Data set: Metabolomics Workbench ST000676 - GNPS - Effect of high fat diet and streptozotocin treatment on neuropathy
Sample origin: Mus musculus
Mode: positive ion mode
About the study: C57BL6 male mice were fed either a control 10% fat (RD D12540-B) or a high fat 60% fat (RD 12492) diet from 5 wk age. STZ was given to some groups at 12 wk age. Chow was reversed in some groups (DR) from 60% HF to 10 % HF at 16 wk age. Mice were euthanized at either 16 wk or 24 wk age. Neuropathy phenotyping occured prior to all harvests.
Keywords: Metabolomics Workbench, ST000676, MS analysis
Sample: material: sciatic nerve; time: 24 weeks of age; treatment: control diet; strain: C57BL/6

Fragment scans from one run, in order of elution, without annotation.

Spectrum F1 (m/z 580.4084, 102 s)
mz: [184.0723,301.1411,302.1423,522.3560,531.2725,580.4061]
ab: [26,9,8,100,6,24]

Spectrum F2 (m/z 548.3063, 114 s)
mz: [119.0853,133.0640,162.9543,184.0727,263.1252,307.1186,397.2032,411.1770,489.2365,531.2718,548.3089]
ab: [12,2,2,7,3,2,5,3,14,56,100]

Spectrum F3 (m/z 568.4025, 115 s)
mz: [184.0727,492.3498,507.2156,510.3559,568.4073]
ab: [25,4,3,100,22]

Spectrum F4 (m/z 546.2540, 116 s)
mz: [104.1037,161.9696,321.2117,340.2761,457.2068,486.2559,486.2772,487.2686,501.2589,503.1936,503.2206,518.2571,529.3730,546.2557]
ab: [2,2,4,1,8,1,5,20,1,2,5,8,2,100]

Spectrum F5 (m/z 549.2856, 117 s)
mz: [59.0628,119.0856,120.0887,229.0033,263.1236,398.2056,435.1715,490.2409,491.2328,493.2309,532.2747,547.5376,549.2878]
ab: [17,3,1,1,1,1,3,2,1,1,15,1,100]

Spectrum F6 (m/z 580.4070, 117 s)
mz: [184.0739,301.1398,302.1445,457.2015,459.2076,504.3358,518.2561,522.3560,580.4110]
ab: [9,11,11,3,3,6,3,100,17]

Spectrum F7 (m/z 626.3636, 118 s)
mz: [188.0901,220.0350,276.0584,464.3151,485.2551,542.3226,544.3393,572.3288,590.3514,608.3644,626.3678]
ab: [3,4,4,3,3,64,8,7,14,12,100]

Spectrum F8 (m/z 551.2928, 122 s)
mz: [119.0848,120.0886,121.0938,264.1382,265.1320,266.1309,379.1074,399.2124,400.2075,412.1927,491.2186,492.2380,533.2731,534.2813]
ab: [14,11,6,7,4,11,7,6,4,5,12,19,18,100]

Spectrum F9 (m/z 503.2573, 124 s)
mz: [119.0822,171.1153,175.0123,227.0457,257.0562,283.1128,313.1177,369.1828,435.1547,447.1931,459.2462,460.2601,503.2571]
ab: [3,5,2,5,3,9,22,4,2,42,3,6,100]

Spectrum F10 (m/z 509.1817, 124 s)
mz: [223.0506,279.1092,335.1877,367.2840,368.2868,379.1001,397.0654,436.1597,453.1246,492.2242,509.1864]
ab: [11,4,3,19,100,5,6,6,25,8,82]

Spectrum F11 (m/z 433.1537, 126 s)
mz: [119.0849,147.0193,147.1161,159.0791,215.1404,223.0516,244.9995,271.2096,279.1166,321.0309,335.1781,377.0934,416.2162,433.1549]
ab: [2,3,2,1,2,4,5,2,3,14,4,31,5,100]

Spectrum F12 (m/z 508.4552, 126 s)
mz: [88.1134,104.1069,184.0738,322.0317,323.0367,367.2843,377.1007,378.0964,379.0959,434.1551,435.1587,447.2238,491.2256]
ab: [5,16,9,5,5,100,3,12,20,5,17,11,48]

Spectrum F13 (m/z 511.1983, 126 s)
mz: [86.0969,104.1071,105.1096,124.9996,184.0729,185.0759,328.2922,455.1374,492.3453,493.3487,511.1996]
ab: [4,25,6,5,100,30,6,7,6,58,26]

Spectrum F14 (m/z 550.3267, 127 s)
mz: [119.0850,120.0885,133.0641,263.1282,264.1299,398.2054,399.2093,413.1868,490.2214,532.2796,533.2823]
ab: [18,10,4,3,4,4,6,4,4,6,100]

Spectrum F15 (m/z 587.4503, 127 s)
mz: [441.2010,524.2645,530.2439,531.1250]
ab: [25,55,22,100]

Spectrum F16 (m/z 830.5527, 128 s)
mz: [252.2720,263.1226,282.2781,300.2907,531.2584,531.2847,532.3314,534.2979,800.9527,813.3914,830.5564]
ab: [1,1,28,20,2,2,3,1,1,1,100]

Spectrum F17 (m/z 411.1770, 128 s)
mz: [89.0592,105.0685,133.0639,133.0844,243.0913,261.1102,296.1819,304.7066,310.1646,327.0681,393.1594,394.3357,394.3605,411.1799]
ab: [2,2,55,4,4,6,4,4,4,5,2,2,3,100]

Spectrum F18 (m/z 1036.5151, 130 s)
mz: [397.2007,411.1815,506.3584,531.2745,548.3002,1036.5116]
ab: [5,3,21,100,52,56]

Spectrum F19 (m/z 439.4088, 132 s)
mz: [89.0591,90.0615,133.0852,134.0890,151.0973,177.1105,195.1222,239.1481,240.1517,267.2884,422.3537]
ab: [16,4,25,7,4,7,3,100,82,4,90]

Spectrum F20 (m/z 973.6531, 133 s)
mz: [508.2695,509.2817,510.2808,510.3541]
ab: [7,8,5,100]

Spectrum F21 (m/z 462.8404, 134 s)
mz: [223.0610,281.0542,290.2780,297.0898,310.3005,342.0150,361.2402,378.1797,402.2915,403.1554,445.3183,446.1109,446.2868,446.3033]
ab: [68,19,39,39,53,63,97,55,46,46,100,48,12,40]

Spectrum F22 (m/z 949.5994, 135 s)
mz: [443.2529,486.2956,949.6025]
ab: [13,100,92]

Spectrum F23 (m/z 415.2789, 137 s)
mz: [119.0845,295.1952,313.2039,355.2196,415.2846]
ab: [18,100,5,23,23]

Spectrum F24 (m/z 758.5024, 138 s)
mz: [441.2058,459.2168,502.2571,758.5003]
ab: [48,3,96,100]

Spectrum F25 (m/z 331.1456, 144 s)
mz: [91.0549,98.9839,149.0258,150.0245,205.0993,220.1238,223.1468,225.0672,235.1483,236.1182,251.1406,313.1396,314.1472,331.1465]
ab: [4,5,5,4,10,72,5,6,66,9,8,4,9,100]

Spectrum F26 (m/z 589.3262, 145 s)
mz: [59.0627,311.2554,459.3028,531.2750,587.4537,589.3268]
ab: [15,2,1,1,1,100]

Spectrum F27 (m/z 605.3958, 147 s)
mz: [74.0941,102.1259,104.1073,301.1412,323.2115,327.2252,487.2984,488.2831,532.2822,543.2438,545.2339,546.3466,547.3585,605.3978]
ab: [1,1,1,5,1,10,1,5,1,1,2,1,13,100]

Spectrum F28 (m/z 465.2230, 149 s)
mz: [197.0717,220.1245,223.1494,235.1496,237.1655,292.3026,293.3009,301.1435,311.3121,331.1435,361.2127,405.2210,447.3095,465.2222]
ab: [11,33,14,90,30,9,51,12,34,100,15,13,38,52]

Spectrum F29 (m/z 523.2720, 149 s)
mz: [59.0626,88.1131,104.1055,133.0845,184.0729,235.1483,331.1469,403.2122,436.3794,460.2254,463.1246,463.2141,505.3396,523.2704]
ab: [9,2,2,2,6,2,4,21,1,1,1,4,4,100]

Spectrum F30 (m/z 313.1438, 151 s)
mz: [91.0545,121.0285,149.0215,205.0846,220.1207,235.1464,239.0689,278.1975,281.2389,295.1946,296.2319,313.1406]
ab: [69,3,100,27,6,9,6,5,6,5,6,48]
